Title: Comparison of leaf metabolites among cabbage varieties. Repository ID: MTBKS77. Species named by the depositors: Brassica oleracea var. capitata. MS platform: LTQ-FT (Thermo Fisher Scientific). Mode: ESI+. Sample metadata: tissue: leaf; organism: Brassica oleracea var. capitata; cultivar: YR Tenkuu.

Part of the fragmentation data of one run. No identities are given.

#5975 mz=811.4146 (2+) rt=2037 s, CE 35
s [50-100%]: 736.7166
m [10-50%]: 666.2196 680.1927 680.9877 723.1451 737.4820 788.2007 1164.5508 1165.5778
w [0-10%]: 793.3195

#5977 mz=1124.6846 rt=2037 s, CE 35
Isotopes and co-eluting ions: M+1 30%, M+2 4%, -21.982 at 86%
s [50-100%]: 1065.6348 1066.6584
m [10-50%]: 1105.7225 1106.6841
w [0-10%]: 994.5339 995.5651 1037.6558 1038.6281 1095.6323 1096.8131

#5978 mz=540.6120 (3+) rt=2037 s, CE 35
s [50-100%]: 439.3391 484.1639 522.4985 523.2463
m [10-50%]: 450.2228 496.3345 509.4385 554.6220 678.9011 1065.5681

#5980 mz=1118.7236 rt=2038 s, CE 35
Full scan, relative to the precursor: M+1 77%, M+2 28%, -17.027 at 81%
s [50-100%]: 648.3159 794.4355 878.4528 938.3103 956.1659 1020.4270 1100.7366
m [10-50%]: 468.7049 486.0331 682.2524

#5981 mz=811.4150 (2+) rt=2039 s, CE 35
s [50-100%]: 736.6756
m [10-50%]: 666.1807 680.1929 681.0020 722.9993 737.5026 788.2097 793.5770 1164.5330 1165.5393

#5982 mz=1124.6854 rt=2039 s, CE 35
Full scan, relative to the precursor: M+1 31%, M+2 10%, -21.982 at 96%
s [50-100%]: 1065.6592 1066.6067
m [10-50%]: 1105.6321 1106.6362
w [0-10%]: 863.5574 994.5525 995.6826 1037.6647 1038.6543 1096.6113

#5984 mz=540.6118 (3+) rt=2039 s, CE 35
s [50-100%]: 480.9392
m [10-50%]: 198.1000 326.9986 400.1795 408.3066 486.4151 495.1533 522.4457 523.3309 737.0527

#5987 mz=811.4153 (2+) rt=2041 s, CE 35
s [50-100%]: 736.7339
m [10-50%]: 666.2944 679.8409 680.5093 723.0576 737.5186 788.3100 1164.7966 1165.6077
w [0-10%]: 793.3961

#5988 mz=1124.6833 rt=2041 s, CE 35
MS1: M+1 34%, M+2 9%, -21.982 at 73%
s [50-100%]: 1065.6758 1066.6309
m [10-50%]: 1105.6902 1106.6788
w [0-10%]: 863.4004 994.5435 995.6533 1037.7002 1038.6886 1095.6379

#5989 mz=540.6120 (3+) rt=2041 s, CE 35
s [50-100%]: 247.1613 361.3732 494.0534 503.0485 511.4788 519.4158 522.3434 523.3127
m [10-50%]: 327.2195 448.4455

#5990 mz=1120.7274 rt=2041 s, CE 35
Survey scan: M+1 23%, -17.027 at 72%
s [50-100%]: 570.4092 777.8566 990.1146 1007.8523 1077.7164 1093.5107
m [10-50%]: 862.7280 877.9645 915.3457 1010.5850

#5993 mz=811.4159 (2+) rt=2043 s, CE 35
s [50-100%]: 680.1974 736.6690
m [10-50%]: 666.4965 681.0345 722.7681 737.6014 788.2048 1164.4868 1165.5646
w [0-10%]: 1066.5662

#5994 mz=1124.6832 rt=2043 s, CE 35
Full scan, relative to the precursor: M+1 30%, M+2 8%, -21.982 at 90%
s [50-100%]: 1065.7064 1066.6426
m [10-50%]: 1105.7117 1106.6700
w [0-10%]: 994.5908 995.7340 1037.6482 1038.7123 1095.6345 1096.5637

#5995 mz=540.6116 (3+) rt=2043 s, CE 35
s [50-100%]: 511.7747 523.3779 736.4719
m [10-50%]: 400.1766 442.3253 454.0240 680.3576 727.8293 808.4127 1111.4968

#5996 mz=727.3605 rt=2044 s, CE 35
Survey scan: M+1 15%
s [50-100%]: 510.8722 609.3658 709.6104
m [10-50%]: 435.9818 470.2046 503.4331 564.4764 610.2075 628.9384 629.8073

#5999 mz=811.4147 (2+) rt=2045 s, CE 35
s [50-100%]: 680.1182 736.5762
m [10-50%]: 666.0952 737.4855 787.8814 1164.5894 1165.6226
w [0-10%]: 722.3864 723.1313 788.5004

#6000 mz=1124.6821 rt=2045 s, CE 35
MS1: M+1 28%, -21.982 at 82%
s [50-100%]: 1065.6509 1066.6479
m [10-50%]: 1105.7064 1106.6843
w [0-10%]: 994.5697 995.6215 1037.6720 1038.7502 1095.6936 1096.7782

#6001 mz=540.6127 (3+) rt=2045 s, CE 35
s [50-100%]: 736.4009 737.0212
m [10-50%]: 456.3988 491.4509 497.6846 498.6256 509.9824 525.8748 1165.5697
w [0-10%]: 482.7775

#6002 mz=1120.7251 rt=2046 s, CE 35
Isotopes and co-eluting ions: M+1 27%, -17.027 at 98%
s [50-100%]: 1062.6934 1093.2787
m [10-50%]: 566.3949 793.5346 810.9891 890.2438 990.0339 1007.7617 1077.5959 1093.9264

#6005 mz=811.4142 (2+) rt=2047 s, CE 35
s [50-100%]: 736.8292
m [10-50%]: 680.1838 680.9874 788.2446 1165.5732
w [0-10%]: 666.5701 722.7960 793.7770 1164.5626 1222.5796

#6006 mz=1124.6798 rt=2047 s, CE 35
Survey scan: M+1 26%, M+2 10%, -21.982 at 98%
s [50-100%]: 1065.6558 1066.6431
m [10-50%]: 1105.6372 1106.6233
w [0-10%]: 994.5269 995.6548 1037.7946 1038.7400 1095.6655 1096.6511

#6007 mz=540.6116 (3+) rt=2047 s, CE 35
s [50-100%]: 456.1300 522.3701
m [10-50%]: 243.4404 306.1832 327.2975 344.9067 420.9358 430.0328 504.9288 523.2303

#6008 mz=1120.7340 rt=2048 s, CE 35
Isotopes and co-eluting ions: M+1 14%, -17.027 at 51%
s [50-100%]: 992.4432 1007.6912 1093.6211
m [10-50%]: 828.9249 879.3805 912.4540 990.0571 991.4446 1022.6797 1077.6316

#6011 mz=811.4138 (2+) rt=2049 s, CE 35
s [50-100%]: 680.0961 736.3610 737.0073
m [10-50%]: 666.1851 680.9744 722.6815 788.1066 794.0681 1164.5571 1165.5760

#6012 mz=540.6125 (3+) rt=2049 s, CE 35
s [50-100%]: 308.3447 499.5837 504.2947 511.5042 512.2438 522.6646
m [10-50%]: 275.3419 479.3051 521.4129 745.3870

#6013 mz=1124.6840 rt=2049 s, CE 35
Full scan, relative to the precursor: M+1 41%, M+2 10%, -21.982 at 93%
s [50-100%]: 1065.6107 1066.6144
m [10-50%]: 1105.6404 1106.6333
w [0-10%]: 864.5569 994.6412 995.6594 1037.6699 1038.6802 1096.6444

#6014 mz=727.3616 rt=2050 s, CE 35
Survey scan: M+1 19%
s [50-100%]: 629.4521 708.5130
m [10-50%]: 352.4202 371.0773 372.9912 565.0436 596.2552 611.6376 614.3554 615.4127

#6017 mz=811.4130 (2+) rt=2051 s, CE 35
s [50-100%]: 736.6281
m [10-50%]: 680.1072 722.7009 737.4766 788.1303 1164.4763 1165.5557
w [0-10%]: 666.1050 680.9464 1065.4966

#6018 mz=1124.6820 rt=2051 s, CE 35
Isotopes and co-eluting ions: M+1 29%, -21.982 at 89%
s [50-100%]: 1065.6566 1066.6609
m [10-50%]: 1105.7157 1106.6600
w [0-10%]: 994.5538 995.5779 1037.7559 1038.7219 1095.6484 1096.7070

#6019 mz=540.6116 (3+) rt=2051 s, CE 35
s [50-100%]: 497.1801 522.6337
m [10-50%]: 250.1034 405.4493 409.3882 504.1689 505.5119 512.4108 525.0396 526.1046

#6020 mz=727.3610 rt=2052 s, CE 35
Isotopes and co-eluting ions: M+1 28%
s [50-100%]: 628.4343 629.5345 672.1425
m [10-50%]: 367.3947 435.0846 487.2453 576.8547 610.2521 614.4265 709.4474

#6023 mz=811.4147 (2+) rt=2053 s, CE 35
s [50-100%]: 680.1112 736.6185
m [10-50%]: 681.0078 722.5757 737.4808 788.1484 793.5506 1164.5648 1165.5193
w [0-10%]: 666.5139

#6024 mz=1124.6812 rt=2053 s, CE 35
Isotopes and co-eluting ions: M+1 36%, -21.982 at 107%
s [50-100%]: 1065.6624 1066.6492
m [10-50%]: 1105.6499 1106.6537
w [0-10%]: 994.5647 995.6339 1037.6478 1038.6919 1095.6418 1096.6472

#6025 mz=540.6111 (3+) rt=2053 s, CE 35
s [50-100%]: 361.2424 441.3468 471.4139 512.4267 522.8381 523.4528 736.3096 737.0941
m [10-50%]: 341.2944 469.4593

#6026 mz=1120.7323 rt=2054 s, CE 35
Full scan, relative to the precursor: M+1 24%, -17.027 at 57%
s [50-100%]: 879.5228 948.8149 964.6064 990.0250 1091.8459
m [10-50%]: 738.7221 837.4987 944.4698 958.1418 1088.7485

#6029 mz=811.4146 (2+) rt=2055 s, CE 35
s [50-100%]: 680.1536 736.6271
m [10-50%]: 722.6598 737.5576 788.1805 793.4438 1164.4767 1165.5312
w [0-10%]: 666.5443 681.0269

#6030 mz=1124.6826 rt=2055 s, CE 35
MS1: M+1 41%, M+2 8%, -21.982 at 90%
s [50-100%]: 1065.6261 1066.6311
m [10-50%]: 1105.6515 1106.6772
w [0-10%]: 994.5892 995.6572 1037.5566 1038.7029 1095.4692 1096.6705

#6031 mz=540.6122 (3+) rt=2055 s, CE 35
s [50-100%]: 484.0703 736.4460
m [10-50%]: 228.2961 327.2343 449.5216 471.2427 489.2388 498.4730 504.5062 512.1427

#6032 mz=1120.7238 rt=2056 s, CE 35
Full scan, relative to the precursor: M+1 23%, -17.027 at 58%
s [50-100%]: 863.7543 990.0737 1007.6727 1093.8472
m [10-50%]: 570.3070 837.5205 878.2437 912.0808 964.5220 994.4961

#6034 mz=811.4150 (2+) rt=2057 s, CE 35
s [50-100%]: 736.7419
m [10-50%]: 666.1689 680.2205 680.9919 722.8171 737.4672 788.3036 1165.5941
w [0-10%]: 794.0259 1164.5796

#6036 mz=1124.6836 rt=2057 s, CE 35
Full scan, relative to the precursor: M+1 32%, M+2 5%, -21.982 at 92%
s [50-100%]: 1065.6116 1066.6398
m [10-50%]: 1105.6440 1106.6510
w [0-10%]: 994.5613 995.6477 1037.6973 1038.7092 1095.6907 1096.7987

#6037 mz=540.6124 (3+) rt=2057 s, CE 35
s [50-100%]: 375.0278 512.1206 523.3967 527.8265 533.8010
m [10-50%]: 245.0536 310.4238 311.6347 526.9531 791.6558

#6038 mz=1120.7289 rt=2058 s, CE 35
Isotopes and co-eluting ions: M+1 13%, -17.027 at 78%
s [50-100%]: 777.8405 854.5193 879.5420 890.0652 937.0604 990.1576 1007.4390 1077.8477 1093.7653
m [10-50%]: 877.8656

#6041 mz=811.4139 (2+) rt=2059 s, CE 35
s [50-100%]: 680.1196 736.6167
m [10-50%]: 666.1520 722.6548 737.4476 788.5383 1164.5652 1165.6003
w [0-10%]: 787.8550 793.2540

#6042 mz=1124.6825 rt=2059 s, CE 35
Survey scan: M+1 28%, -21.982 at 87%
s [50-100%]: 1065.7590 1066.6504
m [10-50%]: 1105.6606 1106.6478
w [0-10%]: 863.5530 994.6335 995.6967 1037.6556 1038.6072 1095.5740

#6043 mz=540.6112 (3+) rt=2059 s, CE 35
s [50-100%]: 462.0697 522.5762 523.7707
m [10-50%]: 244.0887 340.4813 347.2436 353.2793 405.0194 512.2628 744.9844

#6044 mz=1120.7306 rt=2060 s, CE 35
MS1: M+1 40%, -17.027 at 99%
s [50-100%]: 795.5537 958.1475 989.3831 989.9990 1007.6532 1093.6506
m [10-50%]: 877.8483 1010.5457 1060.2793 1090.1686

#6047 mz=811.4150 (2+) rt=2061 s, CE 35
s [50-100%]: 680.1641 736.6945
m [10-50%]: 666.1793 681.0191 722.7193 737.4537 788.4603 793.2316 1164.5496 1165.5643

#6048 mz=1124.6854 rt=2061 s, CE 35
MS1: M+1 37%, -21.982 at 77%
s [50-100%]: 1065.7021 1066.6343
m [10-50%]: 1105.6802 1106.6384
w [0-10%]: 994.6274 995.6820 1037.7024 1038.6614 1095.5889 1096.6178

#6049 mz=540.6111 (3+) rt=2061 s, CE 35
s [50-100%]: 489.4294 495.7984 522.3212 524.4824
m [10-50%]: 287.3114 327.3505 379.2399 424.6169 436.2642 523.4608

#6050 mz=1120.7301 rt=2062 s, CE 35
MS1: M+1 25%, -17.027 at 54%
s [50-100%]: 796.2964 836.8468 958.4771 1007.5996 1093.5903
m [10-50%]: 651.1692 879.6162 889.8711 957.3934 989.9031

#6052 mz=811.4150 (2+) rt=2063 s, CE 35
s [50-100%]: 736.6381
m [10-50%]: 666.0978 679.8318 680.5012 737.4899 788.1577 1164.5781 1165.5374
w [0-10%]: 723.0545 1221.6289

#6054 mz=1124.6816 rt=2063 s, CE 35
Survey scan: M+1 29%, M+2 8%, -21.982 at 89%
s [50-100%]: 1065.6570 1066.6179
m [10-50%]: 1105.6379 1106.6412
w [0-10%]: 994.5513 995.6226 1037.6532 1038.6426 1095.6486 1096.6320

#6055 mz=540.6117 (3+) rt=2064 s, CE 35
s [50-100%]: 496.8505 522.2558
m [10-50%]: 376.2635 404.7222 408.4635 483.8892 485.5894 523.5704 658.0149 736.8181

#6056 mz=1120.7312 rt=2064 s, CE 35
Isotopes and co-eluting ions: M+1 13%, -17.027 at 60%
s [50-100%]: 958.1510
m [10-50%]: 796.2983 814.9545 890.1816 989.8516 1007.5791 1008.3623 1077.7341 1084.5525 1093.2878

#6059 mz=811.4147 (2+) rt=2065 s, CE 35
s [50-100%]: 680.0692 736.3050 737.0110
m [10-50%]: 666.5540 681.0474 722.6349 787.9073 788.6801 1164.6536 1165.5859

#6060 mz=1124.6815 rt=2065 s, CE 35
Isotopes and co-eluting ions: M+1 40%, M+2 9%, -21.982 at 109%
s [50-100%]: 1065.6381 1066.6262
m [10-50%]: 1105.6396 1106.6099
w [0-10%]: 994.5878 995.7251 1037.6929 1038.6381 1095.6411 1096.6858

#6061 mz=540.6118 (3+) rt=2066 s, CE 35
s [50-100%]: 180.2490 257.1170 328.4892 402.2645 419.2510 487.3442 497.2018 499.0847 522.1624 523.4733

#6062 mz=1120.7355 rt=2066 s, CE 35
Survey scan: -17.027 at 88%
s [50-100%]: 958.6400 1007.6160 1093.8428
m [10-50%]: 569.6310 796.2703 957.3247 957.9904 990.1826 1010.5338 1084.3097

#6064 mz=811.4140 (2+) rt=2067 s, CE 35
s [50-100%]: 736.6556
m [10-50%]: 679.7942 680.5087 722.7778 737.4373 788.4949 1164.5530 1165.6416
w [0-10%]: 665.9003 666.5154
